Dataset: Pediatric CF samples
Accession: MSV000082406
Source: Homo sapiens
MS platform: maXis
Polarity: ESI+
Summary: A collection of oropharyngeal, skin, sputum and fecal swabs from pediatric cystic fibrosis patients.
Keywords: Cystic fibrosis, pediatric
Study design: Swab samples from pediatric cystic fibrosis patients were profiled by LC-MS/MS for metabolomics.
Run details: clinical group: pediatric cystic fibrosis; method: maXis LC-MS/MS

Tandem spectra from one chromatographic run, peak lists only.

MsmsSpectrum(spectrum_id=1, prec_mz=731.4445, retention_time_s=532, mz=[731.4438,184.0719,729.4506,337.1030,338.1064,729.3707,672.4583,337.2722,227.1280,365.1429], intensity=[100,31,9,8,5,5,5,4,4,3])

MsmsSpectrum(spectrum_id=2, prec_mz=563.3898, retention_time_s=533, mz=[207.1349,165.0870,251.1254,267.1573,207.0956,249.1462,208.1343,563.3918,166.0942,208.1049], intensity=[100,49,41,28,27,24,22,14,14,12])

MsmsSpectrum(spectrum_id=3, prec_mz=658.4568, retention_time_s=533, mz=[658.4592,133.0864,644.4545,643.4504,503.2970,169.0241,159.1169,231.0576,310.2798,459.2768], intensity=[100,23,22,20,15,14,13,12,12,12])

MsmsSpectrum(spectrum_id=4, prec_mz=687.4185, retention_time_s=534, mz=[687.4169,685.4611,685.4094,317.2127,365.1273,335.2281,319.2296,333.2089,185.0836,671.4102], intensity=[100,14,7,5,4,4,4,4,3,3])

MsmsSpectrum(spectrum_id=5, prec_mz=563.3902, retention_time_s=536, mz=[309.2773,207.1339,310.2795,207.0978,251.1258,267.1562,249.1443,208.1365,165.0871,563.3839], intensity=[100,73,30,23,19,17,12,10,9,4])

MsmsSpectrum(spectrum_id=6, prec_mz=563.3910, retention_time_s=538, mz=[309.2776,207.1346,207.0983,251.1231,165.0894,310.2814,267.1564,208.1404,249.1448,215.1221], intensity=[100,88,27,22,21,16,16,12,8,6])

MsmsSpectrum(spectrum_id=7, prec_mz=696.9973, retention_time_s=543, mz=[175.1310,233.1721,117.0905,186.1268,291.2161,447.2883,563.3760,389.2442,505.3338,695.4672], intensity=[100,69,50,38,38,31,29,28,25,21])

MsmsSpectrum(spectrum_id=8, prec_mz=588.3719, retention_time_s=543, mz=[237.0004,255.0129,209.0062,190.9981,210.0080,256.0178,165.0174,238.0024,225.0026,311.0748], intensity=[100,55,44,24,8,8,6,5,4,3])

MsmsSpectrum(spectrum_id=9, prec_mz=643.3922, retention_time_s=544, mz=[643.3900,267.0113,313.0194,337.1019,249.0028,397.1423,365.1320,641.4566,227.1298,433.2431], intensity=[100,24,14,12,12,12,11,8,6,5])

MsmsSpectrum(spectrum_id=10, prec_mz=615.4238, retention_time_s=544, mz=[615.4185,337.1034,613.4163,317.1716,239.0218,237.0281,133.0998,177.1128,263.2329,351.1380], intensity=[100,66,48,20,17,14,12,11,10,10])

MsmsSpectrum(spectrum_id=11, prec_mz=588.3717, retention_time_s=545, mz=[237.0002,209.0066,255.0115,190.9969,238.0061,311.0763,165.0200,305.2425,239.0118,153.0171], intensity=[100,74,72,17,15,14,12,9,8,8])

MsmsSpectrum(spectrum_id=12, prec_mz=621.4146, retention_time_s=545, mz=[337.1032,621.4102,338.1057,619.4553,184.0711,239.0172,257.0219,313.2350,285.0233,357.2668], intensity=[100,95,34,25,21,19,16,16,15,14])

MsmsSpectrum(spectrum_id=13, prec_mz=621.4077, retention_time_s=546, mz=[621.4096,337.1030,313.2309,619.4206,619.4496,285.0263,393.1987,549.2699,357.2547,349.1838], intensity=[100,55,21,15,14,13,12,11,8,8])

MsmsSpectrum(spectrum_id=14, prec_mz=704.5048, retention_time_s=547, mz=[365.1347,184.0732,687.4750,366.1377,369.0771,351.0707,701.4517,425.1440,163.0739,688.4784], intensity=[100,89,40,25,18,18,15,15,14,14])

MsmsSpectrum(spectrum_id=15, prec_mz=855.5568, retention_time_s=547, mz=[855.5605,283.2673,853.5408,337.1075,184.0753,133.0972,545.3265,284.2675,366.1274,338.1234], intensity=[100,32,24,15,14,10,10,10,9,9])

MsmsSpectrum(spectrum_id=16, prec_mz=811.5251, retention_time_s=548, mz=[811.5289,365.1326,184.0723,337.1012,495.3638,366.1468,133.0866,808.5836,809.5980,807.5811], intensity=[100,54,50,31,26,22,19,18,17,12])

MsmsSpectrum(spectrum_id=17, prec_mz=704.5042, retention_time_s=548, mz=[184.0733,365.1312,687.4785,425.1484,351.0699,688.4852,701.4513,377.3223,701.4961,369.0789], intensity=[100,92,42,30,28,25,23,19,17,16])

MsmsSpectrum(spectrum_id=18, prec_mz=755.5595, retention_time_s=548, mz=[753.4904,755.5582,184.0713,337.1057,365.1336,115.0811,389.3069,130.1276,415.2508,753.6245], intensity=[100,80,57,50,18,15,14,12,11,10])

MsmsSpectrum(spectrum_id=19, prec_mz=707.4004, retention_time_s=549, mz=[365.1350,707.3983,705.3805,184.0704,366.1377,317.0028,195.1222,337.1014,705.4385,137.1339], intensity=[100,48,35,28,21,15,14,11,8,8])

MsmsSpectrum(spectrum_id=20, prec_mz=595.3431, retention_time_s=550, mz=[595.3437,539.2792,540.2861,257.0273,465.2066,483.2193,593.3241,258.0299,493.2705,91.0548], intensity=[100,20,5,4,4,2,2,2,2,1])

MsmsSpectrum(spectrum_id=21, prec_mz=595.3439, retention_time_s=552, mz=[595.3430,539.2792,465.2037,593.3306,483.2110,259.0322,540.2906,365.1324,139.1170,95.0870], intensity=[100,18,8,5,3,2,2,2,2,2])

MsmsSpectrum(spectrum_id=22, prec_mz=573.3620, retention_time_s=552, mz=[257.0270,171.0273,239.0181,211.0271,183.0261,243.0137,571.4062,365.1307,169.0098,165.0143], intensity=[100,55,36,33,27,22,18,14,12,11])

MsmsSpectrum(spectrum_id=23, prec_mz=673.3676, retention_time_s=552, mz=[673.3676,407.2046,408.2087,617.2993,361.2361,100.1093,618.3125,443.1768,599.2924,123.1216], intensity=[100,46,13,9,6,5,5,5,5,5])

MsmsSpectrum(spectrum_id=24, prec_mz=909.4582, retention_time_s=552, mz=[595.3459,596.3456,597.3533,907.5394,153.0900,595.4075,673.3671,495.3359,337.1111,593.3341], intensity=[100,43,16,11,10,9,9,8,8,6])

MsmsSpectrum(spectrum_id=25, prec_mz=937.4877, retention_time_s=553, mz=[595.3451,596.3478,283.2585,937.4773,593.3164,337.1072,597.3560,89.0601,260.2142,365.1374], intensity=[100,56,35,16,16,16,12,11,11,11])

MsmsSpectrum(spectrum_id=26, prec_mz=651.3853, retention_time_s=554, mz=[337.1033,278.9881,296.9988,338.1051,207.0022,353.0632,335.0447,250.9928,409.1299,232.9855], intensity=[100,57,16,13,11,10,10,9,9,7])

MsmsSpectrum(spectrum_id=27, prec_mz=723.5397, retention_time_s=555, mz=[175.1323,233.1745,542.4379,117.0906,447.2932,291.2187,157.1203,721.3812,407.2994,720.4763], intensity=[100,100,87,59,43,43,41,40,32,26])

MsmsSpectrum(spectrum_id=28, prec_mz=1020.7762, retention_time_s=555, mz=[173.1517,1020.7804,231.1921,117.0914,115.1104,175.1300,233.1703,1018.7180,1017.6913,249.2060], intensity=[100,71,47,25,17,17,15,13,12,11])

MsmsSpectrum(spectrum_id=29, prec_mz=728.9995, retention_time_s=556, mz=[728.9945,447.2898,184.0712,117.0892,726.5024,621.4197,215.1479,389.2513,175.1307,233.1717], intensity=[100,24,22,22,21,18,18,18,15,14])

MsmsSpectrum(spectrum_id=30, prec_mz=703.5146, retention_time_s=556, mz=[540.4614,184.0719,365.1318,542.4404,339.2896,541.4717,701.5078,701.4348,233.1716,364.2583], intensity=[100,84,74,61,50,37,33,32,30,25])

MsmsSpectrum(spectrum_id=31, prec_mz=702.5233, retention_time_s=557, mz=[540.4603,184.0734,542.4390,687.4839,522.4567,339.2902,117.0903,541.4618,699.4784,700.4883], intensity=[100,88,68,31,27,26,25,25,25,25])

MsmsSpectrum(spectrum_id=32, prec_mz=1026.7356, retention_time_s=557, mz=[1026.7325,1024.5233,1024.6207,283.2562,488.2587,1022.7991,404.7185,655.3264,191.1629,99.0790], intensity=[100,17,16,15,15,15,15,13,12,11])

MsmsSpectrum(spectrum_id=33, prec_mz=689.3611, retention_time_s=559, mz=[689.3593,479.2667,687.4893,497.2689,687.4216,686.4585,423.1999,271.0706,198.0140,225.0778], intensity=[100,60,46,40,33,16,13,13,13,12])

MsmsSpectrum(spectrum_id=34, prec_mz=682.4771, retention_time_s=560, mz=[365.1331,680.4110,271.0816,679.4029,401.2194,215.0165,366.1403,337.0976,662.6052,175.1320], intensity=[100,57,54,52,33,31,31,27,25,22])

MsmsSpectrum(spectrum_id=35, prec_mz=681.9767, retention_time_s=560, mz=[365.1316,679.3982,337.1039,679.4347,680.3972,401.2150,366.1386,271.0803,289.0841,133.0869], intensity=[100,64,55,38,32,29,29,20,20,18])

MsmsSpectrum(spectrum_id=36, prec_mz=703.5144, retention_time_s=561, mz=[184.0732,540.4633,541.4594,339.2861,701.4415,365.1350,703.5095,701.5029,377.3236,233.1730], intensity=[100,92,46,43,42,39,38,35,29,28])

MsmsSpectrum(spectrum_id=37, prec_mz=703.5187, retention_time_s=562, mz=[540.4595,184.0722,541.4614,703.5110,701.5095,339.2842,701.3689,701.4370,108.0819,186.1227], intensity=[100,61,44,44,37,36,30,26,21,19])

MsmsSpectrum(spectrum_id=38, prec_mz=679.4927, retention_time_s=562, mz=[365.1337,337.1051,677.3921,366.1356,115.0728,183.0585,303.2101,164.9224,677.4830,133.0863], intensity=[100,74,45,42,12,12,12,10,10,10])

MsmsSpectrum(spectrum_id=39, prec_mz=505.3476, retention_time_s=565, mz=[505.3470,199.1304,309.2764,112.1214,502.3723,314.2191,503.3761,157.1199,503.3387,327.2773], intensity=[100,17,11,11,9,9,8,8,8,7])

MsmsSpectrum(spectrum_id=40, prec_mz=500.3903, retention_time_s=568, mz=[167.1079,465.3574,497.3809,399.3079,209.1164,153.0958,209.2439,441.2065,339.3009,196.1047], intensity=[100,95,93,74,73,69,61,60,58,55])

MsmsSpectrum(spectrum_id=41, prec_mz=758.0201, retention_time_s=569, mz=[184.0738,758.0199,755.5535,157.1229,560.5012,505.3341,233.1708,215.1414,117.0918,447.2898], intensity=[100,56,29,25,24,23,23,22,21,21])

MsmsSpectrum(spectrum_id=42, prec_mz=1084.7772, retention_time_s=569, mz=[1084.7794,1080.8167,1079.8264,574.3669,310.6676,173.1521,143.0842,420.8707,290.2461,441.3721], intensity=[100,12,11,8,8,7,7,7,7,7])

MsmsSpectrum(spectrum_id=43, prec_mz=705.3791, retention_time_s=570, mz=[705.3779,184.0739,361.1574,365.1378,476.2358,649.3177,339.2931,621.4126,702.5217,703.4973], intensity=[100,20,18,15,13,11,10,8,8,6])

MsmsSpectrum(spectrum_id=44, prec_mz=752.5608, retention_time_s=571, mz=[175.1317,233.1721,291.2166,117.0905,349.2573,389.2478,465.3427,186.1210,407.2983,749.4774], intensity=[100,99,67,65,61,43,38,35,28,28])

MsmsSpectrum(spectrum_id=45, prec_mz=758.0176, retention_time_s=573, mz=[758.0175,184.0730,175.1326,755.5494,505.3319,389.2532,447.2903,233.1710,215.1429,117.0886], intensity=[100,91,30,25,24,24,23,19,18,16])

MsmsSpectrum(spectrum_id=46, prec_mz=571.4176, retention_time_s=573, mz=[571.4165,569.4475,301.2054,133.0836,137.0661,337.1097,569.2997,191.1766,137.0958,147.1171], intensity=[100,14,10,10,8,8,8,7,7,7])

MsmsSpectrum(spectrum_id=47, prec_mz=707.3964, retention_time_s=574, mz=[707.3952,651.3404,365.1401,652.3378,577.2585,705.3873,313.0232,295.0078,184.0731,595.2816], intensity=[100,16,8,7,5,4,4,3,3,3])

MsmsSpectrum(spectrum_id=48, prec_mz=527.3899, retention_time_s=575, mz=[527.3908,525.4108,151.1407,262.1459,231.0670,381.4717,122.1026,95.0888,357.2168,169.0222], intensity=[100,10,6,6,6,5,5,5,4,4])

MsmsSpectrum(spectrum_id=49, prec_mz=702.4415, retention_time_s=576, mz=[295.0058,313.0184,248.9991,369.0819,267.0113,296.0103,223.0239,425.1453,276.9914,617.3931], intensity=[100,66,22,21,20,16,15,11,9,7])

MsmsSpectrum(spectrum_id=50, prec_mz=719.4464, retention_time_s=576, mz=[423.1987,367.1380,184.0718,337.0995,329.0140,323.1569,255.0112,311.0031,283.0046,339.0709], intensity=[100,77,75,61,58,55,46,46,42,41])

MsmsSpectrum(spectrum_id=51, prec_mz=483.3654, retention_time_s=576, mz=[483.3713,481.3647,480.4446,481.3174,83.0519,173.0892,163.1070,131.0711,119.0878,398.3352], intensity=[100,69,9,9,8,7,7,7,7,6])

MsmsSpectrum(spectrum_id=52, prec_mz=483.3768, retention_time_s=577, mz=[483.3785,381.2686,145.0992,97.0965,481.3586,265.2605,481.2025,175.0830,298.2101,481.2694], intensity=[100,8,7,5,5,5,5,5,5,5])

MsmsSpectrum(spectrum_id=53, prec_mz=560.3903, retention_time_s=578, mz=[560.3867,388.2403,500.3662,255.2278,254.1362,190.1209,305.1701,558.3719,501.3733,449.2528], intensity=[100,47,33,27,24,24,23,20,16,15])

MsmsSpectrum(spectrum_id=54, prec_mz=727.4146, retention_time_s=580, mz=[727.4148,725.3891,724.3965,723.3959,671.3482,295.0047,725.4810,313.0174,725.5542,362.2749], intensity=[100,26,22,15,15,12,11,10,8,8])

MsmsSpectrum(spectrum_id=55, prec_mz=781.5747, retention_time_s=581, mz=[184.0715,233.1743,175.1324,779.4520,117.0885,723.4850,329.2391,779.5442,146.9799,215.1581], intensity=[100,40,31,27,18,13,13,12,12,11])

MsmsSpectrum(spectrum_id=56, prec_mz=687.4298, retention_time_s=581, mz=[297.0236,315.0353,225.0382,371.0937,298.0265,301.0165,251.0189,184.0765,279.0133,269.0274], intensity=[100,94,40,22,20,18,17,14,13,13])

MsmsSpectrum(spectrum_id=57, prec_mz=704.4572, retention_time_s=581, mz=[315.0343,297.0235,295.0076,371.0945,313.0178,316.0359,225.0363,427.1570,298.0250,651.3372], intensity=[100,94,26,18,16,15,14,13,13,12])

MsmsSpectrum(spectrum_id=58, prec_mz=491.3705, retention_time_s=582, mz=[235.1290,143.1033,235.1000,107.0842,236.1407,395.3428,449.3088,253.1399,101.0589,474.3835], intensity=[100,20,9,8,8,7,7,6,6,6])

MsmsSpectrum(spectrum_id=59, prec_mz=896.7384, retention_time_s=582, mz=[283.2629,284.2700,199.1301,893.6221,505.3255,894.7568,150.0702,428.2909,395.1815,552.3682], intensity=[100,23,14,14,12,11,11,10,9,9])

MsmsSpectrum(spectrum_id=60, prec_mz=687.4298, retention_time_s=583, mz=[297.0229,315.0338,225.0356,316.0396,184.0716,283.0036,223.0216,298.0278,685.5220,269.0247], intensity=[100,73,23,20,15,13,12,12,10,10])

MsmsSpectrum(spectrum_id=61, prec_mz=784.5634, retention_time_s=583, mz=[393.2951,413.2634,175.1334,184.0730,117.0911,394.2968,414.2679,784.5727,233.1763,782.5667], intensity=[100,57,30,28,28,23,21,19,16,14])

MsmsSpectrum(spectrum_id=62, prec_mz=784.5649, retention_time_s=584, mz=[393.2938,413.2645,175.1322,394.2974,447.2929,414.2673,233.1765,291.2159,784.5750,184.0722], intensity=[100,44,25,24,18,17,16,14,12,11])

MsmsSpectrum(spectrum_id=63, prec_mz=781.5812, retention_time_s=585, mz=[175.1325,779.4590,233.1731,117.0914,393.2955,447.2912,291.2137,413.2656,186.1251,184.0720], intensity=[100,94,55,45,41,37,37,36,32,26])

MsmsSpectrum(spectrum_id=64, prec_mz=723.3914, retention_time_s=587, mz=[723.3918,667.3271,337.1061,611.2667,668.3307,593.2606,537.1965,720.5685,391.1359,593.3254], intensity=[100,13,6,5,3,3,3,2,2,2])

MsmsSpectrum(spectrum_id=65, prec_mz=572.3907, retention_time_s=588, mz=[572.3878,266.1400,202.1219,248.1270,512.3635,460.2699,400.2441,401.2584,317.1714,177.0871], intensity=[100,40,30,24,24,24,22,15,15,13])

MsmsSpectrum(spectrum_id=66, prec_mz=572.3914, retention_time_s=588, mz=[572.3893,400.2439,460.2626,266.1391,512.3619,248.1254,513.3679,249.1302,202.1227,348.1431], intensity=[100,35,33,27,23,15,13,13,12,10])

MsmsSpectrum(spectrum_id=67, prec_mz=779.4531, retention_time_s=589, mz=[779.4528,117.0904,175.1306,233.1737,115.0767,157.1215,505.3363,389.2465,705.3816,425.3076], intensity=[100,64,29,26,22,19,12,10,10,10])

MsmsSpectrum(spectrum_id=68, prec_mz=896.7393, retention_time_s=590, mz=[283.2610,896.7332,284.2658,133.0821,221.1385,184.0719,417.3122,476.3979,795.3940,505.2933], intensity=[100,20,10,8,7,7,6,6,5,5])

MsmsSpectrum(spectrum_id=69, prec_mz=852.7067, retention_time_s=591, mz=[283.2636,284.2645,852.7183,415.3414,227.1248,850.5759,850.6823,849.6829,455.3494,807.9946], intensity=[100,24,24,11,7,7,7,7,7,7])

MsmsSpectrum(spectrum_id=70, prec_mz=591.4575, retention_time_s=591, mz=[589.4037,591.4536,335.2179,411.3571,335.1722,307.1925,307.1611,318.2244,284.2584,147.1108], intensity=[100,40,17,13,12,11,11,9,8,8])

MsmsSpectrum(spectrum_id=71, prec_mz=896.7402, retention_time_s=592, mz=[283.2621,896.7339,284.2634,894.6602,177.1109,137.1200,894.5858,124.0850,159.1387,281.2524], intensity=[100,45,16,12,11,6,6,5,5,5])

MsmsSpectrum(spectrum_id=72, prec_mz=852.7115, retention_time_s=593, mz=[283.2631,852.7133,284.2664,283.2307,850.6829,849.6800,365.1357,133.0824,849.5387,312.2081], intensity=[100,27,12,6,6,6,4,4,4,4])

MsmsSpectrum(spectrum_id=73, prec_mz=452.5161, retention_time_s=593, mz=[452.5137,312.3595,172.2108,109.1020,106.0326,123.1022,297.1906,149.1315,355.2734,184.2044], intensity=[100,50,8,7,7,7,7,6,6,6])

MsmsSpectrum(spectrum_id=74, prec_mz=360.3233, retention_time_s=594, mz=[105.0342,163.0743,106.0357,246.1242,228.1229,107.0698], intensity=[100,72,15,5,4,3])

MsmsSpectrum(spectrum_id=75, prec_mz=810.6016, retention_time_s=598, mz=[283.2628,808.6841,175.1341,233.1725,291.2155,157.1205,810.6000,117.0903,447.2921,407.2992], intensity=[100,88,39,33,32,29,29,26,25,23])

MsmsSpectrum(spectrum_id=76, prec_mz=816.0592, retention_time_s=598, mz=[816.0606,175.1307,813.6406,813.5856,291.2176,117.0923,447.2909,389.2545,215.1483,679.4575], intensity=[100,54,52,49,40,39,35,31,30,29])

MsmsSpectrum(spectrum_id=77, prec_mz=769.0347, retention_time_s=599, mz=[175.1327,233.1725,769.0439,767.5091,200.1218,737.5000,766.6499,591.3656,765.4628,99.0814], intensity=[100,63,49,42,41,38,36,35,35,32])

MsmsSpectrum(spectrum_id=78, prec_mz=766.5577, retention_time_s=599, mz=[764.6570,283.2648,763.4683,175.1340,764.4557,763.5618,284.2661,764.5839,291.2141,766.5538], intensity=[100,89,41,36,34,23,23,22,21,21])

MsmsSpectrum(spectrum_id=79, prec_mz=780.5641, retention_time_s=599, mz=[175.1323,233.1766,157.1217,780.5578,365.1296,778.6259,291.2163,737.4972,465.3683,776.4490], intensity=[100,88,53,48,45,36,34,34,31,28])

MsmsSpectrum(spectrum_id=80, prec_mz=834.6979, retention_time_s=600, mz=[309.2766,834.7028,175.1332,707.3894,491.3746,310.2776,517.3798,521.3631,311.2930,425.0659], intensity=[100,32,20,13,13,13,11,11,10,9])

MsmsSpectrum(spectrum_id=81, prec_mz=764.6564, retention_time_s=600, mz=[283.2605,184.0732,284.2653,221.1381,157.1250,203.1267,337.1023,365.1274,762.4762,761.5424], intensity=[100,34,20,11,9,8,8,8,7,6])

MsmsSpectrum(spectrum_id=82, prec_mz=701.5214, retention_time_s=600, mz=[371.0991,445.1144,175.1331,429.0892,233.1766,355.0711,299.0575,297.0883,699.4760,359.0241], intensity=[100,44,35,31,31,29,26,25,24,19])

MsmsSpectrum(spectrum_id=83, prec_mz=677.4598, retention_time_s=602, mz=[365.1342,677.4588,337.1019,366.1370,338.1056,674.4719,675.5069,421.2218,489.3297,311.2608], intensity=[100,52,43,40,16,10,8,7,6,6])

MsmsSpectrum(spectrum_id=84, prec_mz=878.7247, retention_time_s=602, mz=[309.2780,878.7282,533.3804,310.2789,534.3854,233.1734,874.5772,875.6492,874.6478,109.1032], intensity=[100,27,24,19,11,8,8,7,7,7])

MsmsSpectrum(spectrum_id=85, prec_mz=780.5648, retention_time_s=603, mz=[365.1335,777.6180,291.2137,780.5659,157.1204,233.1742,337.1046,465.3673,777.4739,273.1961], intensity=[100,91,76,72,65,65,64,61,60,59])

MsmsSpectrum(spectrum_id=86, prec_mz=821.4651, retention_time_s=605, mz=[821.4689,563.3806,819.6591,389.2520,295.2182,365.1375,221.1343,338.1071,817.0749,351.2254], intensity=[100,9,8,7,6,5,5,5,5,5])

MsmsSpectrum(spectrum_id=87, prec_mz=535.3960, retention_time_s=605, mz=[535.3947,533.3817,155.1064,211.1627,532.3925,119.0920,90.0649,139.1099,249.1477,259.1689], intensity=[100,50,5,5,5,5,5,4,4,4])

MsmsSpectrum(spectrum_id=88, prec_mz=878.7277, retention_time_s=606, mz=[309.2788,878.7314,451.3557,452.3545,469.3578,310.2827,127.1513,167.1040,177.1157,311.2808], intensity=[100,40,31,17,12,11,10,9,8,8])

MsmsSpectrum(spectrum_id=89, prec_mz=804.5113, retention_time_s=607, mz=[283.2623,365.1340,359.0245,341.0150,471.1453,175.1339,115.0759,489.3956,415.0837,117.0903], intensity=[100,41,30,27,27,26,23,21,18,16])

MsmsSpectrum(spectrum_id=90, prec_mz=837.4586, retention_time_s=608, mz=[837.4617,309.2757,835.4772,834.6987,310.2757,834.6418,835.7166,781.3916,835.6660,429.3825], intensity=[100,51,23,10,8,7,6,6,4,4])

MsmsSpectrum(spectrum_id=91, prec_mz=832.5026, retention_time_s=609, mz=[309.2772,537.2670,639.3350,310.2816,435.2002,367.0305,409.2208,829.6365,481.2100,335.1436], intensity=[100,69,39,27,21,20,18,15,14,12])

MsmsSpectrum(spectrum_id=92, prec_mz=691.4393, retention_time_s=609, mz=[691.4349,689.4809,269.0984,251.0874,688.4716,151.1133,325.1594,689.5288,125.0959,233.0761], intensity=[100,43,43,31,25,15,15,14,12,11])

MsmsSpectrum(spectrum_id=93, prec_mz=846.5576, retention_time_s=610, mz=[355.0288,411.0922,467.1559,844.5931,843.6155,485.1565,541.2264,727.4271,429.1096,597.2798], intensity=[100,45,14,14,14,13,13,11,11,10])

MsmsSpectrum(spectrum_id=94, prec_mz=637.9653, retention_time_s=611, mz=[173.1527,231.1950,635.4998,337.1003,635.4490,289.2361,115.1134,325.1935,347.2783,339.3198], intensity=[100,43,26,22,22,22,21,19,15,14])

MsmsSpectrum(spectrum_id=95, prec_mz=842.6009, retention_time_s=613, mz=[839.6494,840.6470,175.1320,842.6074,157.1199,840.5785,233.1726,447.2954,621.4144,117.0905], intensity=[100,69,60,56,40,39,38,34,34,30])

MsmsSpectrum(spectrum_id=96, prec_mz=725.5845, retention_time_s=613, mz=[725.5875,723.5505,283.2654,505.3483,284.2645,621.4151,467.3041,679.4624,448.2969,438.2775], intensity=[100,18,11,11,9,9,7,7,7,7])

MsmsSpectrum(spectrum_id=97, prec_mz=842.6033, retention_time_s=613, mz=[840.6605,842.6063,447.2943,117.0892,839.6522,175.1299,349.2614,233.1746,621.4164,215.1451], intensity=[100,92,80,77,75,75,60,57,54,53])

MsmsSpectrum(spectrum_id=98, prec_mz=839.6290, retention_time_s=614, mz=[233.1756,837.4598,175.1327,835.6992,157.1238,836.7124,117.0905,291.2147,621.4186,302.2026], intensity=[100,97,64,56,52,50,50,41,40,37])

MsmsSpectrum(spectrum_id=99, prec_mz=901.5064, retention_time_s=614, mz=[901.5028,283.2575,897.6573,899.6898,284.2693,899.6457,897.7362,898.7297,635.3412,471.3373], intensity=[100,18,16,16,15,13,11,9,8,8])

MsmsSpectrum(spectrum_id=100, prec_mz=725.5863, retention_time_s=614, mz=[725.5867,283.2604,284.2648,722.5945,723.5284,723.5814,621.4130,441.3310,385.2337,157.1217], intensity=[100,13,12,8,7,7,6,6,5,5])
